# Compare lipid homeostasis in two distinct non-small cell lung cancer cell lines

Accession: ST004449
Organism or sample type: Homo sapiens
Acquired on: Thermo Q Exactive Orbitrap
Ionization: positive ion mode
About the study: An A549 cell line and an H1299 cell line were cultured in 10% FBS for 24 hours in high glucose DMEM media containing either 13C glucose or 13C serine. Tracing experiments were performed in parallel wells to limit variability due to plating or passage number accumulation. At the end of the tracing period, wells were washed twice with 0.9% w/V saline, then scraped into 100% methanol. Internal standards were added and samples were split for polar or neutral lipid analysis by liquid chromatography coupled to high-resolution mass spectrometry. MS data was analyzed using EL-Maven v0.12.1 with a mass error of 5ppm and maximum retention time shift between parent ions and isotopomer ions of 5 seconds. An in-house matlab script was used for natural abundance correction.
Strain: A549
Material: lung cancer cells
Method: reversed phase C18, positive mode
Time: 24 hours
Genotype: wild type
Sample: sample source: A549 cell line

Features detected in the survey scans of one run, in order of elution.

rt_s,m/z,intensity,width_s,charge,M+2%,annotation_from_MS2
68,326.9566,4.0e6,7,-,-,
68,484.8894,3.5e6,7,-,-,
69,490.9629,4.5e7,7,1,31,
69,572.9659,2.9e7,6,1,31,
69,654.9689,2.1e7,6,1,34,
69,736.9720,1.8e7,5,1,35,
69,843.0197,1.4e7,7,1,7,
69,794.9310,1.3e7,5,1,68,
69,712.9277,1.2e7,6,1,62,
69,630.9246,1.2e7,7,1,62,
69,900.9781,6.7e6,5,1,27,
69,876.9340,6.3e6,5,1,71,
69,1007.0268,5.2e6,6,1,-,
69,925.0232,4.7e6,7,1,-,
69,564.8955,3.8e6,6,-,-,
69,728.9009,3.6e6,5,-,-,
69,646.8981,3.5e6,5,-,-,
69,810.9043,3.4e6,4,-,-,
69,268.9981,1.5e8,8,1,1,
69,515.0073,1.2e8,7,1,3,
69,433.0042,7.9e7,7,1,3,
69,597.0103,5.6e7,7,1,4,
69,679.0133,3.0e7,7,1,6,
69,351.0010,1.9e7,7,1,3,
69,761.0165,1.9e7,7,1,7,
69,818.9753,1.7e7,5,1,34,
69,506.9369,1.0e7,6,1,36,
69,424.9335,6.3e6,6,-,-,
69,588.9398,6.0e6,6,1,39,
69,340.0715,5.5e6,10,-,-,
69,670.9423,4.4e6,6,1,42,
69,776.9890,4.1e6,7,1,-,
69,752.9450,3.6e6,6,-,-,
70,284.9720,3.1e7,8,1,7,
70,530.9814,2.7e7,8,1,9,
70,448.9780,1.8e7,8,1,7,
70,612.9840,1.2e7,8,1,9,
70,694.9864,6.6e6,8,1,-,
70,366.9750,6.1e6,7,1,-,
70,546.9552,3.8e6,8,1,16,
70,500.9915,3.8e6,7,1,-,
272,282.2037,5.1e6,7,1,1,
283,376.2588,9.4e6,5,1,3,C21H34N3O3+
300,327.0078,4.0e6,26,1,97,
307,337.1042,2.4e7,4,1,2,
307,315.1222,4.6e6,4,1,2,
323,365.2770,3.9e6,6,1,3,
336,430.8876,1.8e7,8,1,81,
336,452.8693,9.8e6,9,1,80,
336,428.8907,9.3e6,9,1,-,
336,304.2992,9.1e6,7,1,3,C21H38N [M]+
336,434.8813,6.2e6,9,1,24,
336,450.8724,5.2e6,9,1,-,
342,357.1465,4.9e6,7,1,4,
344,365.1348,4.0e6,5,1,3,
346,310.2348,5.7e6,7,1,2,
346,288.2530,4.5e6,7,1,2,Lauryl diethanolamide; C16H33NO3 [M+H]+
359,399.2500,2.5e7,5,1,3,C18H40O7P+
360,267.1716,4.0e6,5,1,1,
361,371.1621,4.7e6,7,1,4,
361,301.1404,1.5e7,8,1,2,
361,279.1587,9.2e6,8,1,2,
364,256.2996,4.2e6,13,1,2,C17H38N+
377,332.3308,1.7e7,8,1,3,C23H42N [M]+
398,502.2926,4.3e6,6,1,10,
408,289.3224,3.1e7,7,1,2,
408,329.3148,1.7e7,8,1,2,
408,307.3329,1.2e7,7,1,2,
408,530.2870,7.2e6,5,1,10,C26H45NO8P+
408,533.2968,3.9e6,5,1,14,
420,496.3391,3.5e7,6,1,5,LPC 16:0; C24H50NO7P [M+H]+
420,518.3210,1.2e7,6,1,5,
425,315.1739,1.2e7,5,1,3,
425,337.1557,7.9e6,5,1,3,
428,360.3620,7.3e6,9,1,3,C25H46N [M]+
433,522.3552,9.3e6,5,1,6,LPC 18:1; C26H52NO7P [M+H]+
440,301.2109,1.3e7,6,1,4,
463,524.3710,3.5e6,5,1,6,C26H55NO7P+
471,654.3304,5.7e7,6,1,8,
471,659.2855,5.1e7,6,1,8,
471,696.3521,8.0e6,7,1,10,
471,675.2596,5.4e6,7,1,11,
472,637.3041,2.0e8,6,1,8,
473,580.3596,4.1e6,6,1,13,
473,256.2628,4.0e6,6,1,-,
476,524.3703,4.4e7,6,1,6,LPC 18:0; C26H54NO7P [M+H]+
476,546.3521,1.6e7,5,1,5,
487,353.2659,9.2e6,5,1,2,
493,371.2187,4.9e6,13,1,3,
493,349.2370,4.9e6,11,1,3,
500,329.2422,1.7e7,6,1,3,
500,386.3252,4.3e6,4,1,2,
500,411.2453,3.6e6,7,1,3,
514,365.3018,1.3e7,5,1,3,
514,283.2628,5.3e6,5,1,2,
514,325.3096,5.0e6,5,1,3,
522,363.2526,2.3e7,12,1,3,
522,385.2343,2.1e7,12,1,3,
538,681.6492,3.4e7,6,1,11,C42H85N2O4+
539,701.6179,1.1e8,6,1,17,
539,723.5993,2.9e7,6,1,12,
539,760.6661,1.3e7,7,1,12,
539,683.6076,4.8e6,6,1,12,
546,381.2967,4.0e7,6,1,3,
546,341.3042,1.3e7,5,1,3,
546,359.3148,6.5e6,6,1,3,MG 18:0; C21H42O4 [M+H]+
546,699.6027,4.0e6,6,1,-,
546,379.3177,4.0e6,6,1,-,
558,557.2086,1.3e7,5,1,4,
558,562.1638,7.5e6,5,1,4,
560,401.3408,2.5e7,6,1,5,
560,423.3226,1.1e7,6,1,4,
565,338.3413,4.2e6,6,1,3,
571,391.2837,3.4e7,5,1,-,
571,413.2655,3.0e7,5,1,4,
571,279.1587,4.5e6,5,1,-,
573,365.1050,1.0e7,367,-,-,
576,371.3149,5.3e7,6,1,3,Di(2-ethylhexyl) adipate; C22H42O4 [M+H]+
576,393.2966,5.1e7,6,1,3,
576,259.1899,7.8e6,6,1,1,
585,744.5617,5.9e6,5,1,11,
590,385.2731,4.0e6,6,1,7,
599,338.3411,8.5e7,5,1,3,C22H44NO+
599,360.3229,4.5e7,5,1,3,
599,321.3145,4.8e6,6,1,2,C22H41O+
599,675.6750,3.5e6,4,1,12,C44H87N2O2+
601,425.3381,8.1e6,6,1,4,
601,385.3456,5.4e6,6,1,4,
605,585.2398,7.5e7,5,1,4,
605,590.1946,3.5e7,5,1,4,
619,419.3152,5.5e6,22,1,-,
619,441.2972,5.0e6,22,1,4,
625,602.5130,4.4e6,6,1,-,C38H68NO4+
625,599.5031,3.9e6,6,1,17,
632,628.5284,1.8e7,6,1,23,
632,910.5402,8.2e6,6,1,30,
632,625.5185,6.6e6,6,1,-,C41H69O4+
632,888.5584,4.8e6,5,1,28,
632,637.6232,4.2e6,6,1,11,C40H81N2O3+
633,657.5921,1.6e7,6,1,14,
633,679.5745,4.1e6,6,1,11,
638,675.5432,2.8e7,6,1,12,SM 32:1;O2; C37H75N2O6P [M+H]+
638,697.5250,8.5e6,5,1,11,C37H75N2NaO6P+
640,340.3568,6.1e6,6,1,-,
643,693.5558,3.8e6,6,1,75,
644,877.6339,2.8e7,5,1,14,
644,855.6522,2.2e7,5,1,15,
644,678.5058,1.2e7,6,1,19,PC 28:0; C36H72NO8P [M+H]+
644,837.6415,6.0e6,5,1,14,
644,689.5425,5.7e6,6,1,86,
644,687.5358,5.7e6,6,-,-,
644,681.5159,5.3e6,5,-,-,
644,686.5327,5.1e6,6,-,-,
644,688.5391,4.6e6,6,-,-,
644,513.5360,4.0e6,6,1,7,
644,685.5293,3.9e6,5,-,-,
644,682.5192,3.7e6,6,1,102,
645,683.6073,5.5e6,8,1,-,
647,613.2706,2.3e8,5,1,5,
647,618.2253,7.7e7,5,1,4,
647,634.1994,6.0e6,5,1,11,
649,701.5581,5.3e7,6,1,12,SM 34:2;O2; C39H77N2O6P [M+H]+
649,723.5397,1.5e7,6,1,14,C39H77N2NaO6P+
649,709.5846,5.2e6,6,1,89,
649,707.5774,3.7e6,6,1,-,
650,580.5281,9.6e6,9,1,28,
650,590.5616,4.6e6,9,1,-,
650,588.5549,4.2e6,9,1,-,
650,592.5681,3.7e6,6,1,-,
652,606.5439,1.6e7,8,1,27,C38H72NO4+
652,429.3718,5.4e6,5,1,-,C29H49O2+
652,814.6027,4.8e6,7,1,13,
652,603.5337,4.2e6,11,1,-,C39H71O4+
653,729.5133,3.5e6,9,1,-,
654,752.5631,8.8e6,4,1,10,
654,730.5808,5.9e6,5,1,10,
654,654.5432,5.3e6,5,1,-,
654,568.5287,4.0e6,5,1,-,C35H70NO4+
655,677.5578,8.5e6,6,1,14,SM 32:0;O2; C37H77N2O6P [M+H]+
656,707.5312,2.3e7,9,1,32,
656,715.5576,1.4e7,7,1,88,
656,639.5732,1.2e7,7,-,-,
656,898.5998,4.3e6,6,1,98,
656,924.5951,3.9e6,7,1,55,
657,627.5337,1.1e8,6,1,29,
657,630.5435,1.0e8,6,1,37,
657,704.5211,3.8e7,7,1,17,C38H75NO8P+
657,909.5450,2.8e7,8,1,38,
657,912.5549,2.8e7,8,1,40,
657,887.5630,2.5e7,6,1,34,
657,890.5730,2.4e7,6,1,40,
657,640.5765,1.7e7,6,1,74,
657,638.5700,1.6e7,6,-,-,
657,713.5512,1.4e7,8,-,-,
657,637.5666,1.3e7,6,-,-,
657,714.5538,1.2e7,8,-,-,
657,636.5632,1.2e7,6,-,-,
657,635.5599,1.0e7,6,-,-,
657,710.5411,9.6e6,7,-,-,
657,904.5871,8.6e6,6,1,40,
657,907.5992,8.3e6,6,1,35,
657,644.5898,7.1e6,6,1,36,
657,721.5780,5.4e6,8,1,64,
657,920.5814,4.7e6,8,1,98,
657,918.5753,3.9e6,7,-,-,
657,695.5778,3.8e6,5,1,-,
657,919.5786,3.7e6,8,-,-,
657,689.5579,5.0e7,5,1,11,
657,711.5431,1.4e7,7,-,-,
657,712.5475,1.3e7,7,-,-,
657,719.5703,8.5e6,7,1,-,C39H79N2O7P [M+H]+
657,697.5847,4.6e6,4,1,92,
657,726.5030,4.5e6,11,1,-,C38H74NNaO8P+
659,675.5885,3.1e7,5,1,9,
659,693.5990,3.0e7,5,1,9,
659,513.5360,8.2e6,5,1,7,
660,715.5816,5.1e7,6,1,9,
662,692.5219,7.7e6,6,1,15,
662,656.5592,3.8e6,6,1,-,
662,762.5264,3.6e6,16,1,22,PS 34:1; C40H76NO10P [M+H]+
664,755.5294,6.1e6,11,1,-,
664,757.5466,4.0e6,7,1,32,
665,733.5473,2.3e7,13,1,20,
665,741.5741,6.7e6,11,1,-,
665,754.5371,5.2e6,7,-,-,
665,531.4069,4.6e6,6,1,-,
666,665.6547,2.7e7,6,1,11,C42H85N2O3+
666,730.5372,2.4e7,13,1,18,PC 32:2; C40H76NO8P [M+H]+
666,752.5189,5.8e6,11,1,-,C40H76NO8P [M+Na]+
666,739.5676,5.4e6,11,-,-,
666,740.5707,4.5e6,12,-,-,
666,738.5642,4.0e6,11,-,-,
666,737.5611,3.6e6,11,-,-,
667,685.6233,1.1e8,6,1,15,C44H81N2O3+
667,707.6050,2.8e7,6,1,11,
667,667.6127,1.3e7,6,1,12,
667,744.6715,1.2e7,6,1,12,
669,651.3428,3.7e6,5,1,-,
670,653.5492,4.2e6,6,1,-,
670,656.5594,4.0e6,6,1,-,
672,516.4249,3.9e6,5,1,-,C29H54O6 [M+NH4]+
673,721.5468,9.8e6,9,1,18,
674,629.5490,3.1e7,6,1,38,
674,632.5590,1.8e7,6,1,-,
674,718.5366,1.6e7,10,1,16,
674,634.5657,1.0e7,6,1,-,
674,911.5603,6.6e6,7,-,-,C47H85NaO13P+
674,610.5656,5.8e6,6,1,23,
674,889.5787,4.5e6,6,1,58,
674,642.5922,4.0e6,6,-,-,
674,641.5889,3.8e6,6,-,-,
674,644.5997,3.6e6,6,1,58,
674,640.5858,3.6e6,6,-,-,
674,637.5758,3.5e6,6,-,-,
674,715.6130,5.7e7,6,1,53,
674,707.5858,4.0e7,6,1,-,
674,719.6264,1.9e7,6,1,89,
674,733.5820,1.4e7,6,1,91,
674,608.5591,1.3e7,6,1,-,
674,807.5598,6.3e6,11,-,-,
674,727.6529,5.0e6,6,1,46,
674,605.5488,4.2e6,8,1,-,
674,636.5727,4.0e6,6,-,-,
674,618.5928,3.5e6,6,1,-,
675,703.5739,7.4e8,6,1,13,
675,725.5549,1.1e8,6,1,15,
675,711.5998,9.0e7,6,1,93,
675,709.5930,7.0e7,6,1,-,
675,723.6398,1.2e7,6,1,72,
675,731.5756,1.2e7,6,1,-,
675,737.5948,9.0e6,6,1,61,
675,729.5694,8.1e6,6,1,-,
675,1406.1408,4.5e6,4,1,49,
675,741.5218,3.4e6,12,1,-,
677,808.5666,5.6e6,14,-,-,
678,655.5644,6.7e6,5,-,-,
678,658.5745,5.2e6,6,1,-,
679,780.5522,1.8e7,7,1,-,PC 36:5; C44H78NO8P [M+H]+
679,783.5621,1.2e7,13,1,-,
679,791.5894,4.0e6,6,1,103,
680,706.5373,1.2e8,6,1,19,PC 30:0; C38H76NO8P [M+H]+
680,709.5473,6.4e7,6,1,39,
680,717.5736,6.2e7,6,1,88,
680,715.5671,5.5e7,6,-,-,
680,716.5704,5.1e7,6,-,-,
680,714.5639,5.0e7,6,-,-,
680,721.5868,4.1e7,6,1,81,
680,713.5605,3.7e7,6,-,-,
680,712.5572,3.6e7,6,-,-,
680,725.6001,2.7e7,6,1,91,
680,728.5186,2.0e7,6,1,-,
680,729.6136,1.8e7,6,1,62,
680,731.5331,1.4e7,6,1,-,
680,739.5563,1.1e7,6,-,-,
680,737.5487,1.0e7,6,-,-,
680,741.5644,9.7e6,6,1,82,
680,738.5533,9.6e6,6,-,-,
680,736.5453,9.0e6,6,-,-,
680,740.5601,8.9e6,6,-,-,
680,735.5437,6.9e6,5,-,-,
680,745.5809,5.1e6,6,1,54,
680,733.6268,5.1e6,6,1,37,
680,802.5340,4.0e6,6,1,-,
680,749.5918,3.9e6,6,1,87,
681,830.5682,4.7e6,6,-,-,
682,747.5610,7.4e6,10,1,-,
684,646.2567,9.3e7,4,1,6,
684,744.5525,8.2e6,10,1,13,
684,365.1045,6.1e6,10,-,-,
684,662.2308,5.9e6,4,1,-,
685,641.3018,4.1e8,5,1,6,
685,729.5888,1.6e7,6,1,-,
685,778.5341,4.9e6,6,1,-,
685,751.5708,4.3e6,5,1,-,
685,728.2606,3.6e6,4,1,-,
686,756.5458,1.7e7,13,-,-,
686,790.5571,1.1e7,15,1,-,
686,812.5400,4.4e6,15,1,-,
689,735.5626,2.6e8,8,1,23,
689,705.5892,2.2e8,6,1,13,
689,743.5889,1.2e8,9,1,88,
689,741.5824,1.0e8,10,-,-,
689,747.6020,6.9e7,9,-,-,
689,739.5757,6.7e7,9,-,-,
689,757.5439,5.3e7,9,1,29,
689,765.5701,2.6e7,9,1,92,
689,369.3505,1.7e7,6,1,-,C27H45+
689,711.6089,1.5e7,6,1,-,
689,717.6294,1.3e7,6,1,76,
689,709.6021,9.0e6,6,1,-,
689,721.6431,7.3e6,6,1,96,
689,794.5688,5.9e6,8,1,29,
689,725.6564,5.4e6,6,1,77,
689,764.5209,5.2e6,7,1,-,
689,793.5671,4.9e6,15,-,-,
689,856.5826,3.5e6,6,1,-,
690,742.5856,9.2e7,10,-,-,
690,738.5724,6.2e7,10,-,-,
690,727.5718,4.7e7,5,1,-,
690,763.5632,2.3e7,8,-,-,
690,764.5670,1.9e7,9,-,-,
690,713.6159,1.9e7,5,1,100,
690,762.5597,1.7e7,7,-,-,
690,769.5837,1.5e7,8,1,49,
690,761.5568,1.4e7,6,-,-,
690,690.5055,1.0e7,9,1,-,
690,693.5159,4.5e6,7,1,26,
690,797.5779,3.5e6,7,1,-,
690,754.5337,9.0e7,9,1,-,
690,749.6088,3.8e7,10,1,65,
690,760.5548,1.3e7,9,-,-,
691,732.5530,4.7e8,10,1,17,
691,740.5791,8.6e7,10,-,-,
691,748.6053,3.1e7,10,-,-,
691,753.6224,2.0e7,10,1,80,
692,757.6350,1.1e7,10,1,59,
692,836.5376,5.5e6,11,1,22,
693,717.5894,1.0e7,6,1,19,
695,809.5779,2.7e7,6,1,24,
695,817.6021,1.2e7,8,1,95,
695,821.6180,7.8e6,7,1,40,
695,831.5600,4.8e6,7,1,-,
695,651.5658,3.9e6,7,1,12,
696,806.5677,4.2e7,6,1,22,C46H81NO8P+
696,815.5938,8.9e6,9,-,-,
696,816.5981,8.4e6,8,-,-,
696,828.5495,7.2e6,6,1,-,
696,814.5906,5.9e6,8,-,-,
697,716.5216,2.4e7,10,1,17,C39H75NO8P+
697,719.5317,1.8e7,8,-,-,
697,767.5320,1.2e7,6,1,17,
697,764.5226,7.5e6,6,-,-,
697,731.5924,5.5e6,6,-,-,
697,730.5892,5.4e6,6,-,-,
697,775.5567,5.3e6,6,1,96,
698,720.5558,2.0e7,6,1,16,
698,723.5635,1.2e7,6,1,18,
698,813.5871,4.9e6,10,-,-,
698,733.5942,3.9e6,5,-,-,
698,793.6038,4.2e7,6,1,100,
698,788.5869,1.9e7,6,-,-,
699,758.5687,2.4e8,9,1,20,PC 34:2; C42H80NO8P [M+H]+
699,761.5783,2.2e8,10,1,22,
699,782.5677,1.7e8,6,1,23,
699,785.5775,1.0e8,6,1,-,
699,769.6054,4.5e7,7,1,95,
699,780.5497,3.5e7,10,1,-,
699,768.6020,3.4e7,7,-,-,
699,792.6006,3.2e7,6,-,-,
699,791.5969,3.1e7,6,-,-,
699,722.5111,3.1e7,6,1,15,
699,766.5960,2.9e7,7,-,-,
699,773.6183,2.8e7,8,1,43,
699,797.6176,2.5e7,6,1,41,
699,804.5497,2.5e7,6,1,-,
699,790.5933,2.3e7,6,-,-,
699,789.5899,1.8e7,6,-,-,
699,725.5216,1.2e7,6,1,16,
699,744.4935,6.3e6,6,1,17,
699,777.6330,4.5e6,10,1,49,
